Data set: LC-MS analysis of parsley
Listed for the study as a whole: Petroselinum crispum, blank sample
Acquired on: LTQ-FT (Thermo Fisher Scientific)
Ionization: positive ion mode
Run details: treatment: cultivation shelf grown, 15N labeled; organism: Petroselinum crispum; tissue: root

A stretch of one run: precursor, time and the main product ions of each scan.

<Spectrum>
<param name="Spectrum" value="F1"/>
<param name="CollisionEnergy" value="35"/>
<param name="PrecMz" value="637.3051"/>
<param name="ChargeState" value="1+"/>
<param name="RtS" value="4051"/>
<moz>507.2565 359.2579 508.2870 403.2247 360.3354 489.3613 209.0237 561.3006 385.2906 277.2060 303.1526 315.2081 404.3464 619.4539 413.4724 235.1591 386.3643 439.3772 263.1901 297.1750 327.3767 490.4290</moz>
<intensity>100 77 27 22 16 12 11 10 8 8 5 5 4 4 3 3 3 3 3 3 2 2</intensity>
</Spectrum>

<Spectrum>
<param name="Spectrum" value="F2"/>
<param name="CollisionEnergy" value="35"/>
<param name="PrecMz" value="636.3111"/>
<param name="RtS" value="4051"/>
<moz>506.3277 359.2268 383.3826 487.2690 297.0842 507.3351 357.2756 385.3497 505.2772 488.3442 560.4236 403.3504 384.3278 301.1550 402.2556 401.2707 209.0676 559.4222 489.4495 618.5573 298.2200 207.1473</moz>
<intensity>100 95 59 55 42 41 35 25 22 21 20 19 18 17 17 16 16 12 12 9 9 9</intensity>
</Spectrum>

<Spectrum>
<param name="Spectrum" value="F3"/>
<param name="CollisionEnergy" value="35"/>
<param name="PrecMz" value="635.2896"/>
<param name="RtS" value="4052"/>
<moz>383.2927 487.2994 357.2496 297.1787 505.3151 401.2648 301.1625 385.3223 559.3532 351.2250 205.0924 617.4089 309.1930 419.2336 197.0565 486.2696 335.2680 375.3215 359.1906 247.1186 418.2331 233.0218</moz>
<intensity>100 79 63 63 33 29 21 19 19 11 11 10 10 9 9 8 8 7 7 6 6 6</intensity>
</Spectrum>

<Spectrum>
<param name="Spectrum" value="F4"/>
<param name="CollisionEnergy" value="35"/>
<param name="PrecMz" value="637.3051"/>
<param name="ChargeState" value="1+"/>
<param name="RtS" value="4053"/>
<moz>507.3486 359.2374 403.3419 385.3599 561.4022 489.3710 506.2430 209.0615 277.1703 315.2329 235.0245 413.3705 223.1365 303.1303 451.3551 402.1478 488.4459 297.1323 327.3251 195.1805 360.3646 439.3568</moz>
<intensity>100 88 20 13 12 12 11 10 9 7 5 4 4 4 3 3 3 3 3 3 2 2</intensity>
</Spectrum>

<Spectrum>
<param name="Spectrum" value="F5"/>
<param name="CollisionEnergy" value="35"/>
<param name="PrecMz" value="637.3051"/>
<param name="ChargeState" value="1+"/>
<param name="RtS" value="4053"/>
<moz>507.2573 359.2763 508.3974 403.2703 489.3386 360.2887 385.2562 561.3724 209.1010 277.1347 315.2514 303.1844 404.3607 619.4315 263.0742 413.3088 490.3455 235.1286 562.3255</moz>
<intensity>100 67 22 18 14 14 9 8 8 6 4 4 4 3 3 2 2 2 2</intensity>
</Spectrum>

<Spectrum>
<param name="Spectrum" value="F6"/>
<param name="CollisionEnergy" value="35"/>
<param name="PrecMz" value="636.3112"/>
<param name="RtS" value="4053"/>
<moz>506.3398 359.2812 383.3058 487.2402 297.1075 357.2969 505.2855 507.4470 488.3621 385.3324 401.2286 384.3432 301.1191 209.1379 402.2897 559.5002 560.4999 403.3030 309.1938 207.0978 327.2778 419.3530</moz>
<intensity>100 89 64 58 43 39 31 29 23 19 19 17 16 15 15 14 13 11 11 9 9 9</intensity>
</Spectrum>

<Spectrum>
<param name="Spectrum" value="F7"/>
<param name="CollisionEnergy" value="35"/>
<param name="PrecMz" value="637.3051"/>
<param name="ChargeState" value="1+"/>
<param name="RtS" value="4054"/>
<moz>508.3792 360.3002 359.2536 507.5714 509.3810 404.2524 361.2985 490.3231 562.3987 386.3181 209.0354 620.4301 277.0434 403.2406 385.2740 210.1087 405.3544 491.4906 563.4373 387.3765 414.3420 235.1332</moz>
<intensity>100 66 35 26 20 19 19 14 11 10 10 8 6 6 5 5 5 4 4 3 3 3</intensity>
</Spectrum>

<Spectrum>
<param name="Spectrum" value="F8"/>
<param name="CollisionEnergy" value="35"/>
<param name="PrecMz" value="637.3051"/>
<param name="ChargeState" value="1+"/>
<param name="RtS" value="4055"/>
<moz>507.2944 359.2482 508.3791 403.2926 360.2542 489.3551 561.2958 209.0521 385.3716 277.0803 404.2711 315.1562 235.1728 490.3019 619.4173 263.1721 303.0678 439.2931 223.1219 562.3947 207.2410</moz>
<intensity>100 73 22 20 15 10 10 10 10 6 6 4 4 4 4 3 3 2 2 2 2</intensity>
</Spectrum>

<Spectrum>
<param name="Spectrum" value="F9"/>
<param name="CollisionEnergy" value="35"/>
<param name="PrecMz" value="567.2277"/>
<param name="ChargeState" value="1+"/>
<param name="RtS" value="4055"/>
<moz>523.3752 522.6520 447.3654 505.4622 491.3010 353.2555 419.4225</moz>
<intensity>100 20 7 6 2 2 2</intensity>
</Spectrum>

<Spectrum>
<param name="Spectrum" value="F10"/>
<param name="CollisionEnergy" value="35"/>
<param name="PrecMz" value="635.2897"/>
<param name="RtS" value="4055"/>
<moz>383.4065 487.3810 297.2376 357.3179 505.3013 401.3329 385.4348 301.2051 559.5273 486.5468 617.3389 419.2644 309.2363 603.4123 351.2776 247.0524 205.0180 335.1226 197.1677 315.3053 375.3260 277.0497</moz>
<intensity>100 73 67 60 37 27 22 22 19 19 16 14 12 11 10 10 8 8 7 7 7 7</intensity>
</Spectrum>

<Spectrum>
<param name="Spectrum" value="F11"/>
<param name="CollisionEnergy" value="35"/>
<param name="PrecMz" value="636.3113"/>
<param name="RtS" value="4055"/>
<moz>506.2996 359.2982 383.3265 487.2573 297.1316 357.1862 505.2267 385.3735 507.2538 384.2946 488.2942 301.1268 401.2638 559.3950 560.3752 402.3203 403.2601 209.1606 205.1725 617.3904 489.3689 618.4567</moz>
<intensity>100 92 84 71 57 47 38 35 35 27 24 24 23 21 16 16 16 15 13 12 12 11</intensity>
</Spectrum>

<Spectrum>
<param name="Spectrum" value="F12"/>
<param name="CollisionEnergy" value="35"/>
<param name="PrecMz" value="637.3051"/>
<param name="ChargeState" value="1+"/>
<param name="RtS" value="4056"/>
<moz>507.3170 359.2130 403.4113 489.3228 209.0507 385.3791 561.4720 506.2238 277.1334 315.1631 402.6518 303.2494 206.9744 619.5269 235.0685 413.3220 297.1589 221.0940 291.3125 327.1911 439.2329 263.1880</moz>
<intensity>100 89 16 14 14 13 12 12 7 6 6 5 5 5 4 4 3 3 3 3 3 2</intensity>
</Spectrum>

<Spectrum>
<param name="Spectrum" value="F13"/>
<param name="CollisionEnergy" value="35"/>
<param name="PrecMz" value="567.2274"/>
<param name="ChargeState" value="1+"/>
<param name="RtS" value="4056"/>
<moz>523.3886 522.5812 447.2911 505.4024 343.2982 419.4225 425.3389</moz>
<intensity>100 19 9 5 2 2 2</intensity>
</Spectrum>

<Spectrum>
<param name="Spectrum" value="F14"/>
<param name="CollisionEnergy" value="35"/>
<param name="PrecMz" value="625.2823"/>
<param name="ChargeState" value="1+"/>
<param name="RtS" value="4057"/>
<moz>477.3915 476.5833 607.4136</moz>
<intensity>100 16 3</intensity>
</Spectrum>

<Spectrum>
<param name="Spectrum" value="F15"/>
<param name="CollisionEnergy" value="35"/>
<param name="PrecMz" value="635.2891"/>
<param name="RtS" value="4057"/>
<moz>383.3314 297.0882 487.4435 357.2982 401.2680 505.3836 486.8427 301.2767 559.3889 335.2301 375.2094 309.2399 419.1829 205.0684 603.3212 617.5474 324.3301 504.7281 323.1492 418.2792 384.8977 197.0776</moz>
<intensity>100 60 60 56 30 28 21 20 19 12 10 10 10 10 9 9 8 8 8 7 6 6</intensity>
</Spectrum>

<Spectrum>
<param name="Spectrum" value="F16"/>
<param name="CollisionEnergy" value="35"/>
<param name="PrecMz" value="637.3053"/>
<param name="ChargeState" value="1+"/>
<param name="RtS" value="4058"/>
<moz>359.2471 507.3282 403.2787 506.4574 489.3854 209.1299 561.4655 385.3863 277.1353 413.2947 315.2296 303.2984 297.2315 619.5400 207.0634 360.4025 488.3105 263.1808 223.1645 235.0853 439.3303 618.8664</moz>
<intensity>100 96 21 19 16 15 12 10 6 5 5 5 4 4 4 4 3 3 3 3 3 3</intensity>
</Spectrum>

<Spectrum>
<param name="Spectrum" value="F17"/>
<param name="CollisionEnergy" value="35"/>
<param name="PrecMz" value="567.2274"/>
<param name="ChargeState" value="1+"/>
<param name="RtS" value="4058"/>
<moz>523.4022 522.3435 447.3475 505.4592 425.2789</moz>
<intensity>100 9 7 5 2</intensity>
</Spectrum>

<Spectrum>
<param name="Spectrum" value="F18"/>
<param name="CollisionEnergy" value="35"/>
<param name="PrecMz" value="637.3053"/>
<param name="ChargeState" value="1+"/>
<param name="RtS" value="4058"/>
<moz>507.2969 359.2321 508.3107 403.1924 360.3171 489.3143 209.0470 561.3151 385.3332 277.1409 315.1943 562.4561 404.2634 327.3663 619.3730 303.2077 490.3392 291.2001 413.3071 386.3185 223.0472 439.3070</moz>
<intensity>100 74 23 19 15 14 12 8 7 6 5 4 4 4 4 4 3 3 2 2 2 2</intensity>
</Spectrum>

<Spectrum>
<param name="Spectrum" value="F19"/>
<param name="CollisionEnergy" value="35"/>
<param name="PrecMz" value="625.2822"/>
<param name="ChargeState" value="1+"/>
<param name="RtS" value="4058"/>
<moz>477.3605 607.5050</moz>
<intensity>100 2</intensity>
</Spectrum>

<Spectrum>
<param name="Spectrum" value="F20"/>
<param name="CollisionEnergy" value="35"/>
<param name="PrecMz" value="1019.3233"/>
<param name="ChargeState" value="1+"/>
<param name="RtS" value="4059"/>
<moz>889.3817 813.3467 888.4098 943.4054 871.5052 1001.5874 571.2483 613.3925 647.2673 812.4128 801.4117 942.3419 743.4462 543.3491 925.2330 701.2621 1000.4805 777.4291 742.4792 537.3214 870.5686 612.2432</moz>
<intensity>100 31 29 20 18 14 11 11 10 9 7 7 5 5 4 4 4 4 4 3 3 3</intensity>
</Spectrum>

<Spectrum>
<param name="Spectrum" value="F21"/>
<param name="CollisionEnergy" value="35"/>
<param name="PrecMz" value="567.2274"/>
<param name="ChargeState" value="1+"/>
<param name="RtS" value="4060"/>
<moz>523.3995 522.5659 447.4304 505.4439 343.3365</moz>
<intensity>100 16 7 4 3</intensity>
</Spectrum>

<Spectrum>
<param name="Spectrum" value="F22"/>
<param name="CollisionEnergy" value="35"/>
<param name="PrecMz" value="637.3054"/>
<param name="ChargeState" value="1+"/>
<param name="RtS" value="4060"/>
<moz>359.2956 507.2772 403.1832 506.3605 489.4156 209.0374 561.3659 385.4192 277.1953 619.3999 303.1519 315.2187 413.2302 439.2957 234.9972 223.0331 195.0890 560.6805 263.1789 291.3613 325.2943 328.3326</moz>
<intensity>100 94 24 18 15 13 11 11 8 7 6 5 4 4 3 3 3 3 3 3 3 2</intensity>
</Spectrum>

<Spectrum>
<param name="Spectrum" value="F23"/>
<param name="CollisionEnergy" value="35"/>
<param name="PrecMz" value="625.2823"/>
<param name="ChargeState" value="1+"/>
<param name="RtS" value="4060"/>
<moz>477.2578</moz>
<intensity>100</intensity>
</Spectrum>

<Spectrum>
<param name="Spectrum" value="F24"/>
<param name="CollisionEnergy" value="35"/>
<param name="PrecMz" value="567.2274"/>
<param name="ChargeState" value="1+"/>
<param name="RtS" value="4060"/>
<moz>523.3670 524.3550 447.3365 505.4171</moz>
<intensity>100 27 5 4</intensity>
</Spectrum>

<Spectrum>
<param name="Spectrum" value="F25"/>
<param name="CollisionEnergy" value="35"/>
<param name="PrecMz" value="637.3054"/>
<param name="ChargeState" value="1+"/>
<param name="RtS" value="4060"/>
<moz>507.3021 359.1967 508.3088 403.2297 360.3326 489.3022 209.0189 385.2460 561.2835 619.4893 315.1834 277.0792 413.2939 249.1495 490.3818 303.2580 207.0939 404.4260 194.9232 317.2563 263.0470 439.1047</moz>
<intensity>100 67 22 19 16 13 11 10 8 7 6 5 3 3 3 3 3 3 3 3 2 2</intensity>
</Spectrum>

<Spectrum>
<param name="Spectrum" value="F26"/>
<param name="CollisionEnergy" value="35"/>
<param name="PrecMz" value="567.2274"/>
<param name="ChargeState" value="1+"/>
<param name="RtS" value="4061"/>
<moz>523.3749 522.4942 447.3325 505.4689</moz>
<intensity>100 13 7 5</intensity>
</Spectrum>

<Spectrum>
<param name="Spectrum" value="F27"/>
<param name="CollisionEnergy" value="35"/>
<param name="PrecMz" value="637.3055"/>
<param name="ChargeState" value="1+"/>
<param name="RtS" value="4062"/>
<moz>507.1938 359.2348 403.4432 385.4003 489.3548 209.0867 561.4571 402.7792 277.0688 619.4599 315.2074 488.2357 207.0421 327.3615 384.6901 303.2698 413.2775 360.4092 263.0070 291.2160 297.1616 235.0434</moz>
<intensity>100 85 15 13 13 12 10 8 7 5 5 4 4 4 4 3 3 3 3 3 3 3</intensity>
</Spectrum>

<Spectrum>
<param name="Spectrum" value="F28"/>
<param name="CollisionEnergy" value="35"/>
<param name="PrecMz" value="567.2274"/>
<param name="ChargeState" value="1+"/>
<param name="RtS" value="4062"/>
<moz>523.3750 524.4500 447.3308 505.3669</moz>
<intensity>100 29 6 4</intensity>
</Spectrum>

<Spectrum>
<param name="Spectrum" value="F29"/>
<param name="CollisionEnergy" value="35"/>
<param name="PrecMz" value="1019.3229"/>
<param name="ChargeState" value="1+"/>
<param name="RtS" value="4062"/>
<moz>889.4261 888.6235 813.3513 943.3754 871.4307 571.2098 613.3083 1001.5031 647.2545 801.4877 942.3567 812.3987 743.4206 777.3562 537.2908 1000.5377 543.2705 870.4375 612.2444 742.4577 925.5356 646.2443</moz>
<intensity>100 48 34 26 22 16 12 12 11 10 8 7 7 5 5 5 4 4 4 4 4 4</intensity>
</Spectrum>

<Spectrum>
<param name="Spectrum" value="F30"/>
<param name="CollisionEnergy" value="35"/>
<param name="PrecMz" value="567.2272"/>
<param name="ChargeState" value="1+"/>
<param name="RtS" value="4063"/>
<moz>523.3926 522.5992 447.3126 505.2485 343.3911 425.3424</moz>
<intensity>100 19 8 6 2 2</intensity>
</Spectrum>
